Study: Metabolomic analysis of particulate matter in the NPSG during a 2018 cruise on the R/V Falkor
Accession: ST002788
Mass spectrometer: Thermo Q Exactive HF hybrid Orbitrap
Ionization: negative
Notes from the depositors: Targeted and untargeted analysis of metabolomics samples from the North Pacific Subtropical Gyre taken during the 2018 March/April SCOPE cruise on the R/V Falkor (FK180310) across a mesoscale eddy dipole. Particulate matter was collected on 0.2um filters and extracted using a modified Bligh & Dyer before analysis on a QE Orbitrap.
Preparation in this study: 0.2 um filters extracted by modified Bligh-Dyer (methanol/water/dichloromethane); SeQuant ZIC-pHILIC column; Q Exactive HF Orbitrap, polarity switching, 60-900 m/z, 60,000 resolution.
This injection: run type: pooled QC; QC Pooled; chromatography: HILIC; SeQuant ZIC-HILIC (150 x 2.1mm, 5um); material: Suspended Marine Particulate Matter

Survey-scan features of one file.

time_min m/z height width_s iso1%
19.70 164.082 1.1e5 12 -
19.72 135.067 1.0e5 7 -
19.75 123.019 2.4e5 45 -
19.75 84.019 2.3e5 10 -
19.75 171.138 1.4e5 20 -
19.75 232.084 1.0e5 5 -
19.75 107.037 9.1e4 6 -
19.76 214.934 1.6e5 50 -
19.76 116.933 9.8e4 11 -
19.78 172.976 4.8e5 25 -
19.78 188.954 1.7e5 16 -
19.78 133.059 1.4e5 10 -
19.79 198.956 2.0e5 19 -
19.79 173.977 1.7e5 18 -
19.79 174.974 1.6e5 21 -
19.79 127.050 1.5e5 22 -
19.79 138.019 1.1e5 11 -
19.79 149.054 1.0e5 11 -
19.79 200.058 1.0e5 9 -
19.79 116.928 9.6e4 7 -
19.81 121.051 6.9e5 7 -
19.81 162.067 3.8e5 10 -
19.81 186.078 3.3e5 5 -
19.81 116.024 2.6e5 22 -
19.81 94.029 2.3e5 17 -
19.81 188.057 2.0e5 13 -
19.81 228.089 1.7e5 18 -
19.81 240.946 1.7e5 13 -
19.81 193.073 1.3e5 11 -
19.81 191.093 1.2e5 8 -
19.81 158.975 1.2e5 12 -
19.81 210.078 1.2e5 7 -
19.84 238.949 5.0e5 14 -
19.84 280.906 2.6e5 15 -
19.87 61.017 6.1e5 4 -
19.88 157.051 6.4e5 6 -
19.88 189.078 4.4e5 29 -
19.88 202.073 3.2e5 10 -
19.88 146.035 2.9e5 10 -
19.88 61.027 2.8e5 17 -
